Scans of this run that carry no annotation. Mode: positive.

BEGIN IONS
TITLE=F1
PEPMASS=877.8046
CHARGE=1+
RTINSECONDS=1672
578.437 999
604.562 682
577.454 632
603.474 348
860.581 176
809.791 81
808.900 79
741.833 33
621.422 30
634.624 29
859.550 25
597.552 24
800.862 17
842.957 16
858.874 16
832.219 15
847.411 14
816.863 11
707.227 11
END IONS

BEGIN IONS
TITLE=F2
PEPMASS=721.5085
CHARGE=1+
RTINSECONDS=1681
652.934 999
675.471 390
660.986 224
703.430 217
283.351 204
674.319 149
635.778 139
674.864 130
561.226 122
578.040 115
465.495 107
679.314 106
696.493 98
654.545 49
642.727 44
661.636 42
END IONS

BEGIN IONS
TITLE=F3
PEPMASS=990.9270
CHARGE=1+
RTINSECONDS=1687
691.578 999
690.553 606
605.617 411
604.603 375
661.608 285
660.582 258
922.577 240
633.626 208
689.644 178
973.356 158
663.556 152
717.735 133
973.863 128
944.456 105
956.410 99
754.503 78
606.679 72
678.413 69
716.679 64
603.580 63
634.687 62
577.636 35
659.727 33
END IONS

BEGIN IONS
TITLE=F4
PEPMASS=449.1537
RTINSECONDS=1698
236.009 999
380.932 324
431.292 203
430.701 184
403.042 182
388.801 108
364.007 72
381.876 67
387.223 60
405.965 45
399.414 41
330.902 31
255.263 30
343.262 27
361.961 23
390.999 23
231.231 23
433.207 22
362.957 20
259.224 20
429.858 18
263.330 18
321.224 17
393.407 17
413.692 17
318.959 15
246.868 15
415.411 15
333.137 15
239.224 15
361.052 14
END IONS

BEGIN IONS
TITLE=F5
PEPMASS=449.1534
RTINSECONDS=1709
235.943 999
380.975 437
431.124 365
402.926 190
433.015 87
389.062 79
364.025 75
393.415 67
364.959 64
432.068 62
366.966 57
381.966 56
406.965 53
389.867 47
390.989 42
255.287 41
404.741 39
320.223 30
239.228 28
346.907 28
439.503 25
419.408 23
399.775 22
361.682 17
318.771 17
390.412 15
413.140 15
373.134 15
378.958 15
END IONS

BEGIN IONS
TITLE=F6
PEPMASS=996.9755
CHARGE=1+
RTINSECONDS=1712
667.588 999
666.568 646
669.621 305
979.744 177
668.609 135
928.795 44
938.811 22
950.372 20
714.444 13
END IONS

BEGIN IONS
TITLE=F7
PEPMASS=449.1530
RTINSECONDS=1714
235.971 999
431.030 553
380.962 337
402.887 168
433.089 112
254.204 107
364.045 63
432.358 62
389.879 61
390.826 49
405.041 49
407.444 46
389.095 46
319.998 45
239.184 39
382.256 39
366.864 25
322.329 24
360.780 23
306.784 22
429.142 21
385.862 21
372.871 20
337.238 20
342.401 20
318.867 19
420.778 19
304.957 17
431.727 17
393.310 17
END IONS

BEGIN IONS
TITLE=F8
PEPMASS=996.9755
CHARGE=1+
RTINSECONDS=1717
667.597 999
666.582 549
669.594 219
668.636 149
979.629 82
928.497 16
END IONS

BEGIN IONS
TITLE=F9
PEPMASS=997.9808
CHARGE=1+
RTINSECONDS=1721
668.611 999
667.558 807
670.688 249
666.624 244
669.609 209
980.935 65
980.414 58
END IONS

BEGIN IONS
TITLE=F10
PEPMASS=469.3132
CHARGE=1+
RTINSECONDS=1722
400.825 999
450.791 250
422.946 230
324.936 218
451.917 172
408.830 154
423.832 100
409.793 77
401.849 75
311.048 70
426.001 67
410.836 65
386.971 61
338.998 59
440.821 51
424.855 46
411.916 46
299.268 36
332.767 36
282.869 30
139.043 28
411.410 28
384.870 27
217.143 26
289.218 25
259.141 25
348.956 21
227.091 12
375.182 11
END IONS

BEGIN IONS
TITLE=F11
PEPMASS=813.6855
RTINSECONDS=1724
183.964 999
744.781 534
208.064 437
628.684 429
801.362 350
790.629 341
767.873 252
726.443 199
794.866 186
342.413 181
754.402 154
753.138 120
752.636 60
537.636 57
309.091 56
684.364 51
END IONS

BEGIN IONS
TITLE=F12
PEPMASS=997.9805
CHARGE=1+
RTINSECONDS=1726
667.628 999
668.585 952
669.611 292
666.625 262
670.730 199
980.623 147
951.686 19
937.738 10
END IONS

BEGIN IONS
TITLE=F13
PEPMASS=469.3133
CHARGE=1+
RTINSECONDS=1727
400.914 999
451.529 297
450.855 293
325.107 165
422.799 125
409.016 107
452.212 94
410.890 86
213.035 75
401.997 67
384.952 65
440.687 63
417.911 49
423.806 43
368.275 39
425.927 39
333.016 39
386.990 34
338.907 29
411.417 27
283.230 24
257.003 24
311.046 23
434.056 20
409.953 19
238.965 19
328.407 16
445.317 16
354.773 15
END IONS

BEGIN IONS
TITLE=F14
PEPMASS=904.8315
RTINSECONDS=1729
577.565 999
605.499 997
631.585 644
603.524 486
887.575 262
309.362 179
836.451 150
624.498 108
575.369 80
283.318 62
607.497 60
858.315 58
608.767 51
541.402 48
888.320 45
736.590 44
760.909 27
604.182 25
799.818 23
881.455 23
845.273 22
END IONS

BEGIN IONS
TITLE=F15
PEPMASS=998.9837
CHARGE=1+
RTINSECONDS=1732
668.611 999
669.546 754
667.642 467
670.623 173
671.672 118
666.702 93
981.742 33
952.772 30
355.361 25
713.054 16
981.229 13
868.777 13
930.409 12
459.502 11
448.683 10
END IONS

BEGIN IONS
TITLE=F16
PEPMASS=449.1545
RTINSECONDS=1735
235.957 999
380.934 259
430.954 176
403.135 130
388.968 78
320.130 70
318.968 64
430.253 52
440.531 37
418.137 36
393.416 34
432.098 27
367.044 27
389.864 24
403.867 23
365.050 22
337.411 19
137.133 19
382.316 17
433.145 15
344.952 14
110.963 14
363.047 14
131.143 13
219.041 12
135.137 12
155.045 12
END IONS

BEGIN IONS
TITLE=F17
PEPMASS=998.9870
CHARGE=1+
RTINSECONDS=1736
668.640 999
669.598 833
667.575 470
670.589 201
981.700 176
671.667 129
666.607 102
930.641 71
952.726 23
END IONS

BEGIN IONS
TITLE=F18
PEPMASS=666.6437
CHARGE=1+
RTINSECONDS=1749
598.834 999
293.322 958
275.200 423
311.353 324
354.360 261
648.636 260
283.271 259
587.553 158
597.804 145
374.328 144
295.259 129
358.328 115
647.648 110
620.689 106
309.172 103
610.037 101
631.911 89
237.109 85
619.897 68
605.991 58
199.102 58
356.170 57
583.999 52
193.180 51
191.096 47
179.223 43
622.865 42
554.403 38
277.322 36
588.782 34
235.220 33
205.130 33
657.861 33
585.413 28
581.684 26
372.139 25
END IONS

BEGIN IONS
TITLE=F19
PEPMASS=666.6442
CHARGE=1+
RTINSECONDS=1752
293.292 999
598.697 680
311.286 264
374.438 247
309.233 212
275.267 186
353.395 168
649.185 157
587.673 157
163.050 132
356.442 116
277.154 102
193.192 94
516.677 78
608.779 69
553.367 64
643.927 59
599.348 53
256.079 52
607.224 40
584.589 35
620.870 33
646.864 31
184.058 29
623.044 28
417.727 16
630.818 14
165.091 13
479.545 13
174.909 13
205.000 12
648.182 12
551.727 12
610.091 12
597.818 12
251.182 12
END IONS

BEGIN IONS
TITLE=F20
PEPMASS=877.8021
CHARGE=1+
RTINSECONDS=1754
578.525 999
577.463 842
604.438 665
603.467 296
860.701 267
819.737 130
859.037 106
831.460 82
810.042 53
489.224 51
817.500 51
859.682 46
595.324 43
621.594 40
576.545 21
605.818 21
848.818 20
END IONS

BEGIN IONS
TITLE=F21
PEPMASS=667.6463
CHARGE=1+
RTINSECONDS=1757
294.307 999
598.726 930
355.396 668
599.845 652
293.236 631
275.346 506
374.265 467
311.360 365
515.767 358
650.083 333
276.321 246
623.640 224
312.159 213
256.230 191
624.862 160
582.953 158
608.274 150
495.406 139
353.416 128
354.272 126
622.041 124
626.050 122
454.327 116
637.776 112
636.327 105
644.866 101
581.865 101
181.226 100
560.864 100
211.149 98
372.046 95
310.050 79
588.317 79
516.273 59
649.364 51
375.182 51
END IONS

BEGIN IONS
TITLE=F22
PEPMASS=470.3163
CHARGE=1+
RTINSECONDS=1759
423.893 999
451.748 904
401.888 837
256.930 650
402.780 565
424.895 327
425.994 313
384.815 272
411.802 239
449.949 142
410.860 127
427.090 124
341.769 92
442.724 79
376.959 66
410.029 64
416.229 64
414.867 63
365.144 62
453.046 62
368.688 61
401.130 61
428.317 59
339.055 58
316.364 28
363.091 28
229.182 26
270.273 25
387.909 24
394.000 23
368.000 22
243.000 21
398.364 21
END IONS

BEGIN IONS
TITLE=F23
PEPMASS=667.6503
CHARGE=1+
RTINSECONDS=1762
293.195 999
354.245 787
599.892 740
598.741 634
621.871 526
275.285 385
582.699 371
293.906 354
375.353 333
276.225 312
510.989 256
335.367 221
312.363 217
607.773 209
283.224 200
244.860 181
355.187 174
374.669 169
607.037 152
226.216 143
609.413 143
309.316 140
493.128 134
584.960 125
649.224 124
337.230 121
651.048 111
187.230 102
503.182 69
623.273 58
241.818 55
582.000 54
318.182 54
623.909 54
265.091 53
277.182 52
END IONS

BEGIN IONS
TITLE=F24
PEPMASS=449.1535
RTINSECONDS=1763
236.077 999
380.916 523
430.907 269
388.849 258
381.986 102
402.932 101
306.733 68
364.025 65
365.169 59
390.006 56
320.115 53
433.173 45
391.181 44
428.914 41
408.040 41
393.140 41
257.264 39
399.320 33
367.053 32
407.398 30
254.144 28
415.143 27
239.044 26
318.769 26
430.314 26
321.230 25
406.405 25
195.182 19
345.182 16
301.182 16
235.091 15
331.091 14
413.000 14
420.727 13
432.273 11
END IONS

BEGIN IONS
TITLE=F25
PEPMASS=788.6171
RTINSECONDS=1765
184.046 999
770.907 279
719.994 253
742.770 202
706.038 138
494.135 110
645.091 71
313.182 68
368.000 68
395.364 58
338.182 53
701.545 51
721.000 50
END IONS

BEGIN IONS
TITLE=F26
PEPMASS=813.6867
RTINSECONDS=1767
184.018 999
661.322 148
806.766 145
751.143 138
745.047 119
463.323 112
795.134 106
527.636 73
310.364 64
530.909 52
208.091 48
END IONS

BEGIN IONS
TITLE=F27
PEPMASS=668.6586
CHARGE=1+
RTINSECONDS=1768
311.352 999
283.339 747
600.966 677
651.484 366
295.210 359
608.620 242
516.072 184
622.015 182
294.036 174
375.216 167
650.820 143
355.369 106
356.369 99
650.046 67
496.231 67
585.581 65
354.311 63
580.685 53
529.455 31
462.182 31
640.364 30
394.909 30
610.273 29
234.000 29
622.636 28
503.455 27
554.636 25
360.000 25
393.000 25
533.091 25
583.182 24
END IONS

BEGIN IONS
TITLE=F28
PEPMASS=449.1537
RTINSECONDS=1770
236.047 999
380.945 604
430.858 430
402.921 245
393.279 109
405.870 105
388.793 90
404.675 79
193.993 64
336.914 62
389.835 58
433.184 54
391.184 49
208.911 47
432.414 33
364.967 32
413.050 31
366.956 31
132.952 26
372.864 26
320.861 23
383.000 14
235.182 14
305.091 14
407.182 14
425.818 13
422.727 13
253.273 13
149.182 13
155.091 13
107.091 13
134.091 11
303.909 11
END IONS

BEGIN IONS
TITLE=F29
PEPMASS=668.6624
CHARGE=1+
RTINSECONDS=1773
283.335 999
311.352 975
600.894 705
294.282 675
295.286 384
356.356 374
622.995 302
516.066 288
650.417 268
293.362 235
610.681 226
624.258 184
310.386 179
314.341 174
496.155 170
357.736 140
625.025 123
219.140 119
651.453 116
165.136 107
375.361 100
454.860 92
572.231 92
622.231 88
570.590 84
584.052 81
516.962 76
360.418 73
530.236 70
353.419 70
609.590 65
369.319 60
276.909 33
152.091 32
497.091 32
336.364 30
END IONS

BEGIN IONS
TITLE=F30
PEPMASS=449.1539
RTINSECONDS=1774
235.952 999
380.927 589
402.924 568
430.884 379
393.313 105
432.953 88
390.775 74
356.000 71
389.283 66
413.398 49
366.950 44
227.956 44
336.035 44
295.139 43
363.863 41
382.127 41
378.962 40
187.237 39
293.134 36
412.225 34
421.137 32
221.000 27
418.818 23
155.091 21
275.182 20
388.727 19
337.273 18
377.455 18
227.182 17
440.000 17
261.091 17
396.364 17
362.727 16
397.182 16
407.091 15
247.182 15
END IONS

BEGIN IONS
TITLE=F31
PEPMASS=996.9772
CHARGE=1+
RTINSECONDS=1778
666.577 999
668.608 224
667.568 216
669.610 43
978.665 42
979.719 17
END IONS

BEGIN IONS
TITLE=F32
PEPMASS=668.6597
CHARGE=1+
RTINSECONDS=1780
311.283 999
600.885 531
622.937 315
283.294 315
651.127 293
295.299 218
650.494 185
294.330 158
495.837 150
356.325 124
457.283 92
374.445 87
277.321 84
625.049 63
165.153 61
608.224 60
648.130 60
355.322 59
353.406 54
497.135 52
240.225 50
198.058 50
293.132 48
654.776 48
358.313 42
293.685 42
645.409 41
609.225 41
582.862 38
312.273 24
354.364 22
599.727 20
376.455 20
652.455 19
408.818 19
395.273 19
END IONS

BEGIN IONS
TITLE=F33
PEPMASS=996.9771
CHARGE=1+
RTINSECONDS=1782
666.614 999
667.611 302
668.637 220
669.619 70
978.519 34
979.708 31
665.647 12
END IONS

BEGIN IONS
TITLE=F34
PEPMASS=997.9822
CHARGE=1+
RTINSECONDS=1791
668.590 999
667.598 858
666.597 280
670.700 197
669.632 147
980.688 133
951.709 11
979.931 10
END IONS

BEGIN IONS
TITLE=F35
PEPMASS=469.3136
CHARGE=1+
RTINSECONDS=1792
400.875 999
450.909 297
324.881 264
451.871 246
384.902 119
386.946 98
401.900 96
409.030 87
425.942 82
338.771 58
423.997 58
410.768 49
422.987 46
339.382 45
419.001 41
303.107 40
297.363 36
417.682 22
410.234 22
242.949 21
383.679 20
411.962 20
326.050 19
416.128 19
212.136 16
414.091 11
373.091 11
END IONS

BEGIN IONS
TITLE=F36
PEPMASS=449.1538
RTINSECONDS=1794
236.073 999
430.875 320
380.966 297
402.822 135
388.990 125
431.684 98
433.105 86
319.904 66
315.172 53
413.142 47
407.366 45
381.914 37
439.916 36
391.076 33
337.175 33
393.412 30
354.235 25
305.225 25
406.863 23
304.691 22
297.041 22
363.865 21
406.055 21
133.040 18
335.040 17
412.322 17
319.045 17
403.410 15
221.000 11
END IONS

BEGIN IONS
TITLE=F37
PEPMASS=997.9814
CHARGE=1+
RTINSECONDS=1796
668.611 999
667.592 827
666.627 280
670.625 202
669.645 182
980.659 117
END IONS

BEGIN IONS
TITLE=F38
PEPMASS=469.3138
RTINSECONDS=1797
400.837 999
450.904 374
325.009 295
451.953 176
338.908 91
386.912 91
422.820 77
445.694 60
409.974 48
424.157 42
341.177 34
399.222 32
333.003 28
401.858 23
311.134 20
405.412 20
394.325 19
408.770 17
383.000 12
371.091 12
260.091 11
439.364 11
END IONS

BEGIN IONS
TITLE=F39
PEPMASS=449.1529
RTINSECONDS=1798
235.974 999
430.887 275
380.995 267
402.912 184
433.033 153
431.501 144
389.005 140
420.862 78
393.301 76
320.036 73
405.009 59
304.995 48
337.044 47
390.984 39
319.183 36
394.370 36
381.873 36
165.181 34
364.897 33
411.085 32
309.364 24
440.869 23
254.319 23
390.126 22
195.047 20
363.950 19
407.050 17
END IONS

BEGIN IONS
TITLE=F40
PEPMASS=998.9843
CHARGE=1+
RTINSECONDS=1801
668.607 999
669.574 681
667.631 418
981.807 187
670.626 179
671.676 136
666.574 112
930.557 25
END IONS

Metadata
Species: Mus musculus
Instrument: LTQ-FT Thermo Scientific
This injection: method: TG positive mode LC-MS, LTQ ion trap; genotype: wild type; treatment: fed high-fat diet; material: hepatocyte lipid droplets
Study: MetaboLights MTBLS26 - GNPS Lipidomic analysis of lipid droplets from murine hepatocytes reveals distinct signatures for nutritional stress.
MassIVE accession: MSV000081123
